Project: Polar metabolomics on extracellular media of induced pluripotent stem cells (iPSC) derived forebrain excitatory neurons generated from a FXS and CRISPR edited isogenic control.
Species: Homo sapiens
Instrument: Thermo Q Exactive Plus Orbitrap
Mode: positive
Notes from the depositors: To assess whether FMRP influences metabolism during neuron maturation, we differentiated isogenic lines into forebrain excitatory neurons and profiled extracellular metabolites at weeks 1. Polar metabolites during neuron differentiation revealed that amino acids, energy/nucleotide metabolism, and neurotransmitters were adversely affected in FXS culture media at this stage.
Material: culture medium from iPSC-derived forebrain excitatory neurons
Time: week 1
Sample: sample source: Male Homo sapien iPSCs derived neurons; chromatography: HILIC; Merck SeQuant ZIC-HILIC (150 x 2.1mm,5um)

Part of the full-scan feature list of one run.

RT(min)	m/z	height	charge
4.31	268.104	1.1e6	1
4.31	112.087	9.6e5	-
4.31	95.061	7.4e5	-
4.36	116.071	1.1e6	-
4.36	97.076	1.1e6	-
4.39	118.086	1.4e7	-
4.39	222.116	6.5e6	1
4.39	244.098	9.6e5	1
4.46	402.126	1.4e6	1
4.46	90.092	1.2e6	-
4.51	200.092	1.3e7	1
4.51	116.071	1.7e6	1
4.56	305.124	6.3e5	-
4.58	220.118	6.9e6	1
4.58	116.071	1.6e6	-
4.60	97.076	1.2e6	-
4.60	112.087	9.5e5	-
4.65	202.107	6.5e5	1
4.68	115.087	1.3e6	-
4.70	210.134	6.2e5	1
4.75	73.077	1.7e6	-
4.75	115.087	1.6e6	1
4.75	130.159	9.7e5	-
4.75	95.061	7.9e5	-
4.75	72.081	5.5e5	-
4.77	74.097	6.2e6	-
4.77	88.076	3.3e6	1
4.77	114.066	2.4e6	1
4.77	90.092	1.3e6	-
4.77	242.100	7.0e5	-
4.80	194.118	1.2e6	-
4.80	131.049	1.1e6	-
4.80	245.095	7.3e5	-
4.82	103.055	1.2e7	-
4.82	91.055	1.1e6	-
4.82	113.108	7.2e5	-
4.89	120.074	6.9e5	-
4.92	166.078	2.7e6	-
4.92	166.076	8.0e5	-
4.94	119.073	5.8e5	-
4.96	166.086	4.7e8	1
4.96	120.081	4.5e8	1
4.96	144.081	8.5e6	1
4.96	149.060	6.3e6	1
4.96	328.139	3.4e6	1
4.96	350.121	2.7e6	1
4.96	210.050	2.3e6	1
4.96	207.113	1.2e6	-
4.96	409.066	8.3e5	-
4.96	188.068	8.1e5	-
4.96	93.070	7.7e5	-
4.99	121.084	4.0e7	1
4.99	103.055	3.2e7	1
4.99	190.086	4.5e6	1
4.99	107.049	3.5e6	1
4.99	91.055	2.6e6	1
4.99	172.106	2.2e6	-
4.99	126.101	2.1e6	-
4.99	167.083	2.0e6	-
4.99	102.047	9.0e5	-
4.99	387.084	7.8e5	1
4.99	418.112	7.0e5	-
5.01	118.065	1.3e7	1
5.01	131.049	5.2e6	1
5.01	120.077	4.0e6	-
5.01	166.080	3.8e6	-
5.01	166.066	9.7e5	-
5.01	120.088	9.2e5	-
5.01	166.098	8.9e5	-
5.01	148.076	7.0e5	-
5.01	120.123	6.7e5	-
5.01	166.156	5.8e5	-
5.03	120.095	1.0e6	-
5.03	166.109	8.5e5	-
5.08	140.068	1.0e6	-
5.08	156.042	9.7e5	-
5.08	105.070	7.0e5	-
5.11	159.028	1.1e6	-
5.11	268.133	9.5e5	1
5.13	250.051	2.2e6	1
5.13	121.078	9.9e5	-
5.13	136.076	5.6e5	-
5.15	316.136	9.5e5	1
5.18	212.095	2.1e7	1
5.18	234.077	5.3e6	1
5.18	330.060	2.3e6	1
5.20	74.097	6.1e6	-
5.20	88.076	3.7e6	-
5.20	294.154	1.8e6	1
5.20	100.112	5.9e5	-
5.23	470.143	2.0e6	-
5.23	400.101	1.1e6	-
5.23	276.196	1.1e6	1
5.23	144.982	8.6e5	-
5.27	137.046	7.4e6	1
5.27	159.028	2.2e6	1
5.30	136.062	4.0e6	-
5.30	112.051	8.8e5	-
5.30	72.081	6.1e5	-
5.32	86.097	6.7e6	-
5.32	104.071	1.1e6	-
5.32	124.087	8.1e5	-
5.35	111.056	5.4e5	-
5.37	174.076	1.2e6	1
5.37	113.108	5.6e5	-
5.39	87.100	1.4e6	-
5.39	112.087	9.4e5	1
5.39	97.076	7.6e5	1
5.39	144.066	7.5e5	1
5.39	217.155	5.7e5	1
5.42	171.113	4.2e6	-
5.42	224.128	1.6e6	1
5.42	90.092	1.0e6	-
5.42	95.061	1.0e6	1
5.47	190.107	6.2e5	1
5.49	118.087	1.6e7	1
5.49	168.069	2.0e6	1
5.49	139.119	1.4e6	-
5.49	194.085	1.2e6	-
5.49	144.102	6.5e5	-
5.51	124.087	4.2e6	1
5.51	168.077	2.1e6	1
5.51	92.111	5.5e5	-
5.58	198.087	3.0e6	1
5.58	284.163	9.8e5	-
5.61	120.081	2.7e6	-
5.61	450.194	1.2e6	-
5.61	239.147	9.3e5	-
5.63	99.091	7.1e5	-
5.66	239.093	6.4e6	-
5.66	242.105	3.5e6	-
5.66	239.224	8.9e5	-
5.68	477.204	1.1e8	1
5.68	86.097	9.5e7	1
5.68	715.303	4.3e6	1
5.68	239.090	2.8e6	-
5.68	277.062	2.0e6	-
5.68	204.123	1.3e6	1
5.68	239.126	1.2e6	-
5.68	239.069	8.7e5	-
5.70	239.129	8.9e5	-
5.70	152.037	5.9e5	-
5.73	239.116	5.0e6	1
5.73	132.096	1.2e6	-
5.73	238.985	8.7e5	-
5.73	132.094	5.5e5	-
5.75	240.104	5.5e6	-
5.75	87.094	7.1e5	-
5.77	239.106	9.1e8	1
5.77	86.097	1.8e8	1
5.77	370.200	1.7e7	1
5.77	283.070	1.1e6	-
5.77	173.128	1.1e6	-
5.77	717.301	6.8e5	-
5.80	132.102	2.6e8	1
5.80	133.099	1.0e6	-
5.80	953.402	7.8e5	1
5.80	242.113	7.3e5	-
5.80	975.383	5.4e5	-
5.82	239.075	6.8e5	-
5.82	239.227	6.1e5	-
5.82	151.061	5.3e5	-
5.84	86.097	1.9e8	1
5.84	133.105	2.0e7	-
5.84	80.050	1.2e6	-
5.84	79.042	6.1e5	-
5.87	74.097	2.3e6	-
5.87	132.107	2.0e6	-
5.87	132.106	1.4e6	-
5.89	86.097	1.5e8	1
5.91	144.081	1.0e6	-
5.91	533.124	7.5e5	-
5.94	132.081	1.4e6	-
5.94	388.157	1.0e6	1
5.94	102.055	6.9e5	-
5.96	150.058	3.2e7	1
5.96	133.032	1.3e7	1
5.96	104.053	4.1e6	1
5.96	737.285	2.3e6	1
5.96	156.072	1.4e6	-
5.98	443.196	7.5e6	1
5.98	499.187	4.8e6	1
5.98	118.065	1.7e6	-
5.98	138.049	5.3e5	-
6.01	188.071	7.2e7	1
6.01	205.097	4.2e7	1
6.01	146.060	3.5e6	1
6.01	159.092	1.8e6	1
6.01	144.081	1.5e6	1
6.01	170.060	7.9e5	-
6.03	104.053	3.0e6	-
6.03	130.159	2.1e6	-
6.03	132.081	1.3e6	-
6.03	172.097	5.9e5	-
6.06	261.088	1.2e7	1
6.06	277.062	2.5e6	1
6.10	130.159	2.2e6	1
6.10	283.070	8.5e5	1
6.13	147.113	1.1e6	1
6.13	127.087	8.4e5	-
6.13	95.061	8.0e5	-
6.13	144.066	6.6e5	-
6.15	139.050	1.6e7	1
6.15	280.139	2.8e6	1
6.15	302.121	1.3e6	1
6.15	138.055	1.1e6	1
6.15	121.040	6.8e5	-
6.20	477.205	6.6e6	1
6.20	88.076	3.2e6	1
6.20	370.200	1.2e6	-
6.20	470.143	1.1e6	-
6.20	144.982	1.0e6	-
6.20	73.077	6.3e5	-
6.22	113.108	1.1e6	-
6.22	98.072	6.5e5	-
6.22	125.071	5.8e5	-
6.25	97.076	5.3e5	-
6.27	74.097	4.6e6	-
6.27	206.104	1.1e6	-
6.27	72.081	7.4e5	-
6.27	123.041	5.8e5	-
6.30	107.061	6.1e5	-
6.34	131.118	4.0e6	-
6.34	186.113	8.0e5	-
6.34	115.087	8.0e5	-
6.34	112.087	6.1e5	1
6.34	169.076	5.5e5	-
6.34	193.118	5.3e5	-
6.34	111.056	5.3e5	-
6.37	276.196	9.4e5	1
6.37	130.086	5.8e5	-
6.39	72.081	5.0e6	1
6.42	136.062	2.2e6	-
6.42	113.108	1.4e6	-
6.42	107.061	8.4e5	-
6.44	194.085	7.4e5	-
6.44	152.057	5.9e5	-
6.47	72.081	5.4e7	1
6.47	239.106	4.3e7	1
6.47	171.113	3.6e6	-
6.47	213.098	1.7e6	1
6.47	477.205	1.5e6	-
6.47	232.118	1.3e6	1
6.47	104.071	1.1e6	-
6.47	214.091	1.0e6	-
6.47	499.187	8.1e5	-
6.51	162.050	5.6e5	-
6.51	174.039	5.5e5	-
6.54	116.071	2.9e6	-
6.54	168.069	1.6e6	-
6.54	72.079	8.4e5	-
6.56	118.087	2.2e8	1
6.56	129.102	1.6e6	1
6.56	123.103	5.3e5	-
6.58	80.050	7.3e5	-
6.61	159.113	1.1e6	1
6.61	119.084	9.4e5	-
6.63	118.090	1.4e6	-
6.63	118.091	1.4e6	-
6.66	72.081	1.2e8	1
6.66	174.076	9.1e6	1
6.66	70.066	4.1e6	-
6.66	128.071	3.1e6	1
6.66	118.092	6.0e5	-
6.70	239.106	3.0e7	-
6.70	86.097	6.7e6	-
6.70	354.169	4.6e6	-
6.70	261.088	3.8e6	-
6.70	74.097	3.3e6	-
6.70	120.081	1.8e6	-
6.70	277.062	7.4e5	-
6.73	119.090	8.9e6	-
6.73	113.108	2.2e6	-
6.75	308.134	1.3e6	1
6.78	116.066	4.5e6	-
6.78	342.118	8.8e5	1
6.78	116.063	8.6e5	-
6.78	218.040	5.9e5	-
6.82	71.069	5.1e6	-
6.82	116.074	5.0e6	1
6.82	138.053	1.6e6	-
6.82	384.144	1.5e6	1
6.82	116.082	1.3e6	-
6.82	116.087	1.2e6	-
6.82	192.576	1.0e6	-
6.82	116.056	7.3e5	-
6.82	445.165	5.7e5	-
6.85	121.088	1.7e6	-
6.85	116.079	1.4e6	-
6.85	116.111	1.4e6	-
6.85	116.054	7.0e5	-
6.85	79.042	6.3e5	-
6.87	157.097	2.0e6	1
6.87	160.034	1.9e6	-
6.87	140.068	1.3e6	-
6.87	310.107	1.2e6	-
6.89	116.071	9.6e8	1
6.89	70.066	7.5e7	1
6.89	117.074	5.7e7	1
6.89	368.166	3.1e6	1
6.94	116.067	7.5e6	-
6.94	116.032	1.1e6	-
6.94	116.080	1.0e6	-
6.94	198.089	6.5e5	-
6.94	70.064	5.4e5	-
6.96	116.076	4.8e6	-
6.96	116.077	2.3e6	-
6.99	250.051	2.0e6	1
6.99	116.084	1.5e6	-
6.99	116.030	1.3e6	-
7.01	70.066	5.0e7	-
7.01	182.081	9.8e6	1
7.01	240.095	9.6e6	1
7.01	234.077	5.6e6	1
7.01	136.076	3.3e6	1
7.01	74.097	2.8e6	-
7.01	165.055	2.7e6	1
7.01	116.058	1.3e6	-
7.01	123.044	1.2e6	-
7.01	156.042	9.5e5	-
7.01	119.049	8.7e5	-
7.01	147.044	8.3e5	-
7.01	256.069	6.6e5	-
7.04	118.076	2.4e6	-
7.04	262.077	7.0e5	-
7.04	130.050	5.3e5	-
7.06	218.114	7.7e6	1
7.06	117.068	2.0e6	-
7.08	70.066	3.2e7	-
7.08	201.087	6.9e5	-
7.13	239.106	2.5e7	1
7.13	354.169	3.9e6	-
7.13	261.088	2.4e6	-
7.13	188.071	1.2e6	-
7.13	130.159	1.0e6	-
7.13	144.982	7.2e5	-
7.18	88.076	2.7e6	-
7.20	122.081	3.4e6	1
7.20	132.102	2.9e6	-
7.23	104.071	1.0e6	-
7.25	168.069	1.3e6	-
7.30	162.113	1.1e8	1
7.30	123.041	8.3e5	-
7.32	139.018	5.3e5	-
7.35	118.087	1.9e7	1
7.35	74.097	4.7e6	-
7.35	88.076	3.0e6	-
7.35	70.066	1.9e6	-
7.35	130.159	9.8e5	-
7.37	115.087	6.7e5	-
7.40	132.102	3.1e6	-
7.40	86.097	2.1e6	-
7.40	90.092	1.1e6	-
7.40	166.053	7.8e5	1
7.40	98.072	5.3e5	-
7.47	136.062	1.9e6	-
7.49	74.097	4.8e6	-
7.49	113.108	7.7e5	-
7.49	255.101	5.7e5	1
7.54	132.102	2.8e6	-
7.54	95.061	9.8e5	-
7.56	168.077	1.4e7	1
7.59	74.097	4.6e6	-
7.61	294.118	1.1e7	1
7.64	276.108	6.8e5	1
7.69	174.076	1.0e6	1
7.71	120.066	1.6e6	-
7.71	239.139	5.9e5	-
7.73	264.108	9.1e5	1
7.73	381.129	5.9e5	1
7.76	282.118	1.2e7	1
7.76	252.108	1.1e6	1
7.78	132.102	2.7e6	-
7.78	205.068	1.5e6	1
7.78	70.066	7.2e5	-
7.81	74.061	4.7e6	-
7.81	136.062	1.7e6	1
7.81	119.090	8.2e5	-
7.81	113.108	6.8e5	-
7.81	144.066	6.4e5	1
7.81	146.081	5.4e5	-
7.85	304.100	3.7e6	1
7.90	102.055	2.0e7	-
7.90	104.071	1.0e6	-
7.90	106.087	6.7e5	-
7.93	194.085	8.5e5	1
7.93	146.081	8.4e5	1
7.95	74.061	2.9e7	1
7.95	212.095	2.8e7	1
7.95	86.061	8.7e5	-
7.95	164.029	8.7e5	-
7.95	140.068	8.1e5	-
7.95	130.159	8.0e5	-
7.95	97.076	6.8e5	-
7.95	125.071	6.4e5	-
7.95	261.088	5.7e5	1
7.97	120.066	1.1e8	1
7.97	102.055	2.8e7	1
7.97	121.069	5.0e6	1
7.97	84.045	1.1e6	1
